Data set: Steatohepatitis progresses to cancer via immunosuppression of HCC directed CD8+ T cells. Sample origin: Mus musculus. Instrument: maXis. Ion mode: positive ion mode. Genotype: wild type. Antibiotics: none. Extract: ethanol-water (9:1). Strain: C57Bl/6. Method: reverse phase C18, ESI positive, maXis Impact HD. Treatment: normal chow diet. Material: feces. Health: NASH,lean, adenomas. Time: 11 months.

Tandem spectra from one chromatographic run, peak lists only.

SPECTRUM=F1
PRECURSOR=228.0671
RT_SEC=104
Product m/z	abundance (%)
228.067	100
218.048	15
212.086	54
200.057	15
184.097	14
183.104	13
143.998	19
133.031	73
120.084	13
118.052	13

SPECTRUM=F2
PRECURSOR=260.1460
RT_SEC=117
Product m/z	abundance (%)
260.149	100
249.061	18
239.020	16
229.020	23
160.051	14
149.008	18
147.111	14
130.083	20
129.102	42
86.097	93

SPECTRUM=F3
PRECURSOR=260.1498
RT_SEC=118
Product m/z	abundance (%)
260.150	100
244.165	20
237.113	11
232.108	21
223.078	11
186.119	13
181.098	16
164.100	12
121.090	11
86.096	65

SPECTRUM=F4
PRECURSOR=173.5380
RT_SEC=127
Product m/z	abundance (%)
170.016	48
162.057	13
162.030	23
161.046	33
161.011	100
149.042	11
148.037	70
147.021	8
113.962	9
109.969	17

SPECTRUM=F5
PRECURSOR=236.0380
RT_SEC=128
Product m/z	abundance (%)
236.037	98
233.985	17
221.024	35
212.013	24
190.023	22
163.058	12
162.054	100
146.058	15
145.045	13
99.043	11

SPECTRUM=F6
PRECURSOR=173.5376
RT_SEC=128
Product m/z	abundance (%)
170.016	61
162.028	32
161.046	10
161.010	100
156.019	9
149.042	10
148.036	45
143.001	11
116.972	10
113.962	18

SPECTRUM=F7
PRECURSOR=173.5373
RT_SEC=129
Product m/z	abundance (%)
170.017	18
161.047	16
161.012	100
155.971	30
152.004	28
148.039	50
144.047	20
132.962	14
113.964	27
86.096	14

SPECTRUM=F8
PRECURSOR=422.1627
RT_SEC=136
Product m/z	abundance (%)
376.137	11
359.114	14
358.114	100
340.101	14
238.068	12
196.059	14
179.032	32
178.050	17
151.036	19
150.054	14

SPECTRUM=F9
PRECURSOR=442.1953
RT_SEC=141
Product m/z	abundance (%)
442.197	100
440.244	23
415.203	19
414.206	29
315.136	57
311.087	26
310.087	50
298.098	27
269.129	20
119.071	24

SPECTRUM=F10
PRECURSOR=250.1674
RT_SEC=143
Product m/z	abundance (%)
250.170	33
228.131	20
218.160	11
206.115	28
191.021	14
180.105	14
147.072	12
121.036	14
112.115	27
107.047	100

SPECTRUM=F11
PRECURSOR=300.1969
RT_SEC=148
Product m/z	abundance (%)
300.199	100
271.123	11
245.137	13
216.122	26
202.115	9
193.137	45
159.068	10
143.094	22
126.054	17
123.122	21

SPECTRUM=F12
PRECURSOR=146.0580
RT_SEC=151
Product m/z	abundance (%)
146.058	100
143.053	13
141.014	29
128.050	18
122.020	11
119.019	11
114.014	14
88.018	16

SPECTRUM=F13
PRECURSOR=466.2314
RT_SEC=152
Product m/z	abundance (%)
466.235	100
464.238	32
464.154	20
463.206	14
378.134	31
321.072	24
265.088	14
198.086	14
110.070	15
86.097	18

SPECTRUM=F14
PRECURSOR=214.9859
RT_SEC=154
Product m/z	abundance (%)
209.979	16
201.130	14
192.971	21
192.120	53
191.969	100
190.992	15
183.122	21
173.982	16
173.959	25
76.039	18

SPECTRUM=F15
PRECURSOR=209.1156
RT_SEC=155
Product m/z	abundance (%)
209.117	100
191.108	15
165.092	10
163.107	12
150.100	13
149.093	26
145.097	11
132.091	8
131.086	10
107.083	7

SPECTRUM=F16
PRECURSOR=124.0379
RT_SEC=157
Product m/z	abundance (%)
124.038	100
121.022	20
113.962	11
112.020	10
96.037	7

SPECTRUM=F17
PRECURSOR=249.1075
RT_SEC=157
Product m/z	abundance (%)
249.106	100
209.101	12
206.998	10
198.074	10
188.066	17
185.022	10
182.047	13
146.074	10
120.080	20
118.085	18

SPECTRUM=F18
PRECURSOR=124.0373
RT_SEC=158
Product m/z	abundance (%)
124.038	100
121.023	5
113.964	19
112.017	4
103.019	5
100.023	5
98.021	7
96.079	4
83.060	4
78.035	5

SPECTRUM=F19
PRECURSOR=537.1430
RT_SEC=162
Product m/z	abundance (%)
390.092	26
389.088	60
372.081	8
371.079	100
259.053	8
242.041	11
241.037	72
223.026	87
205.015	44
187.003	16

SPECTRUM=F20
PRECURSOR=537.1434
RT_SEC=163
Product m/z	abundance (%)
535.617	20
534.256	31
389.096	41
372.087	34
371.079	65
241.034	100
231.161	20
223.026	42
205.017	42
129.099	19

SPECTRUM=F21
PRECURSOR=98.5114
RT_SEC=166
Product m/z	abundance (%)
96.007	75
87.105	17
87.004	100
77.999	37

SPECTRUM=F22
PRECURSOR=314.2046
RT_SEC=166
Product m/z	abundance (%)
314.204	100
279.075	14
268.010	13
266.256	15
239.082	18
225.068	17
183.049	14
172.104	27
167.148	12
81.069	12

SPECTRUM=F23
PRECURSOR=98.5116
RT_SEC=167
Product m/z	abundance (%)
96.010	97
87.004	100
82.998	64

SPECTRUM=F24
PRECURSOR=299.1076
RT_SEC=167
Product m/z	abundance (%)
299.111	100
289.101	12
266.115	6
239.234	8
239.194	6
188.028	6
168.104	6
159.009	6
140.068	9
117.075	7

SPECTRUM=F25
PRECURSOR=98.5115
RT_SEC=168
Product m/z	abundance (%)
96.008	100
90.945	29
87.000	53

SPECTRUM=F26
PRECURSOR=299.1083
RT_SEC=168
Product m/z	abundance (%)
299.107	100
286.075	12
260.160	9
260.121	8
237.073	9
216.110	8
195.026	9
193.093	9
191.821	11
134.058	10

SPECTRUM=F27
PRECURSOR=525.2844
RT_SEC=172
Product m/z	abundance (%)
525.287	100
523.284	8
522.215	7
506.250	7
480.172	7
464.226	8
213.123	8
163.077	7
151.078	7
86.097	16

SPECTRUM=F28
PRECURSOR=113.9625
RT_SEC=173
Product m/z	abundance (%)
113.962	100
108.957	8
103.008	10
99.945	8
90.947	15

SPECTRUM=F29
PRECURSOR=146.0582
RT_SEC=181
Product m/z	abundance (%)
146.057	100
134.972	4
132.994	3
130.086	4
129.970	4
125.001	5
123.964	4
121.988	5
118.064	32
106.005	4

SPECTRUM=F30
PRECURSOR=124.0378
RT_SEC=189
Product m/z	abundance (%)
124.037	100
115.938	3
113.958	16
101.002	3
84.961	5
79.024	5

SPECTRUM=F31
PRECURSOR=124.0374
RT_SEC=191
Product m/z	abundance (%)
124.038	100
120.025	3
119.932	6
113.963	5
112.038	4
109.940	3
96.043	4
89.939	3
79.051	2

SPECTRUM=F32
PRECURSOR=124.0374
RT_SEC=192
Product m/z	abundance (%)
124.038	100
119.015	3
113.963	3
101.006	3
99.947	3
90.946	7

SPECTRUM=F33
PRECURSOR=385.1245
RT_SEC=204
Product m/z	abundance (%)
385.121	100
383.194	13
368.105	11
348.906	11
297.129	9
282.109	9
273.077	11
237.153	13
220.124	11
183.054	13

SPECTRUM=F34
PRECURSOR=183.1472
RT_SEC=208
Product m/z	abundance (%)
183.145	100
159.968	81
159.071	12
159.008	14
158.970	17
156.138	68
141.956	25
138.050	12
113.964	16
97.967	33

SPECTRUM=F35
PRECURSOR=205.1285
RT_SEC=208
Product m/z	abundance (%)
205.126	100
184.059	7
183.023	12
181.084	6
178.119	37
176.982	7
158.043	6
131.048	5
131.005	10
107.083	5

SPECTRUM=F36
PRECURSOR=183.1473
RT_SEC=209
Product m/z	abundance (%)
183.147	100
177.979	4
159.967	27
159.047	2
157.140	14
156.137	69
155.899	2
154.032	4
146.974	2
141.956	11

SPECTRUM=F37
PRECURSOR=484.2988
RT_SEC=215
Product m/z	abundance (%)
484.300	100
482.277	11
439.286	5
438.284	12
364.683	6
359.208	5
327.187	5
156.075	6
110.070	6
107.048	5

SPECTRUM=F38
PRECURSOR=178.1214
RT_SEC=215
Product m/z	abundance (%)
178.121	100
174.073	12
167.022	9
162.058	9
149.010	5
139.020	4
137.018	7
131.001	11
119.048	24
98.978	7

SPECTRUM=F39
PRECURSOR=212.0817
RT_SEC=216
Product m/z	abundance (%)
212.082	100
204.037	2
203.072	5
201.080	3
191.062	2
187.005	6
186.020	4
179.151	4
148.075	3
83.087	3

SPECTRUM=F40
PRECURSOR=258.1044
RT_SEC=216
Product m/z	abundance (%)
258.108	15
243.034	9
223.041	10
221.087	28
217.098	11
212.083	100
187.059	9
187.006	8
155.977	9
139.038	27

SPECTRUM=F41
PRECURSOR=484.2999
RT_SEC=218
Product m/z	abundance (%)
484.298	100
482.284	12
481.250	7
481.210	4
367.214	4
213.008	4
206.110	4
180.102	4
156.078	10
148.999	5

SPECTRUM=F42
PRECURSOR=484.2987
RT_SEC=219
Product m/z	abundance (%)
484.298	100
482.278	9
466.299	7
463.886	4
436.277	4
428.698	5
316.143	5
299.192	5
223.046	4
145.051	4

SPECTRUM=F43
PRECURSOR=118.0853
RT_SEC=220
Product m/z	abundance (%)
118.085	100
105.027	11

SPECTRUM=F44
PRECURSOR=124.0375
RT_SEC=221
Product m/z	abundance (%)
124.038	100
116.965	3
113.962	11
99.947	2
84.959	4
75.934	4

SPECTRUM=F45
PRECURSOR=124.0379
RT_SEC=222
Product m/z	abundance (%)
124.038	100
113.965	7
84.957	6
81.074	3

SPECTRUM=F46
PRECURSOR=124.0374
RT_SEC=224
Product m/z	abundance (%)
124.039	100
114.016	6
113.960	5
99.944	4

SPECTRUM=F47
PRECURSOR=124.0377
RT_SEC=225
Product m/z	abundance (%)
124.037	100
122.131	5
99.947	5
84.960	6

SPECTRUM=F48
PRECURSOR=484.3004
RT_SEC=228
Product m/z	abundance (%)
484.303	100
482.279	8
482.170	5
466.298	4
438.289	7
436.282	7
363.110	5
315.130	5
224.151	4
156.078	14

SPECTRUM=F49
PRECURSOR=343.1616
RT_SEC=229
Product m/z	abundance (%)
343.157	100
341.146	15
340.160	22
303.151	14
249.116	16
246.201	16
239.092	18
189.118	20
124.048	15
93.064	15

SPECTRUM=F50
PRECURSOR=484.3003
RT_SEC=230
Product m/z	abundance (%)
484.302	100
482.293	13
440.303	8
438.162	9
285.113	9
233.062	8
228.067	8
176.108	9
156.073	8
94.061	8

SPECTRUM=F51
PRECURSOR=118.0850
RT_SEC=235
Product m/z	abundance (%)
118.086	100
98.987	10

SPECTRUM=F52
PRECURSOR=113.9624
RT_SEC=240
Product m/z	abundance (%)
113.962	100
111.042	15
100.943	21
90.950	23
88.024	9

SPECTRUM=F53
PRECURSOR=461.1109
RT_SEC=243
Product m/z	abundance (%)
388.077	8
387.070	100
370.067	11
369.061	56
339.210	8
327.059	8
234.090	9
178.999	8
149.066	10
86.098	13

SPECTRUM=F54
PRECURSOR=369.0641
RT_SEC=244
Product m/z	abundance (%)
369.065	100
367.207	61
325.156	23
319.037	23
316.120	26
299.148	43
263.049	28
221.068	23
120.075	25
102.095	25

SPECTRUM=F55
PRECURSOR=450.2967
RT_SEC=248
Product m/z	abundance (%)
450.296	100
448.280	11
421.088	6
404.294	9
355.107	7
326.152	8
285.208	6
202.858	6
157.962	7
156.075	15

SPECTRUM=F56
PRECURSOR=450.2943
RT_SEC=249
Product m/z	abundance (%)
450.290	100
447.292	13
421.054	10
329.018	11
326.151	13
274.082	10
250.072	11
244.148	11
211.132	22
110.071	11

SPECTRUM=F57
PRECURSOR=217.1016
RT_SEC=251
Product m/z	abundance (%)
217.103	100
206.046	16
195.037	35
194.993	16
192.027	16
183.030	43
177.006	21
172.056	26
132.959	27
107.047	17

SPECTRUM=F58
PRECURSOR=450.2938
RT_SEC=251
Product m/z	abundance (%)
450.293	100
435.870	11
429.699	15
411.154	12
400.056	10
348.179	10
273.072	11
243.037	14
140.999	10
101.058	16

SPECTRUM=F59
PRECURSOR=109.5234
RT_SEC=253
Product m/z	abundance (%)
105.016	8
99.007	23
96.009	26
95.011	13
87.005	100
86.006	9
77.997	10

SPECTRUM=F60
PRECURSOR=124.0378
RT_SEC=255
Product m/z	abundance (%)
124.037	100
121.038	5
116.970	3
113.963	4
99.945	4
84.958	3
83.059	4
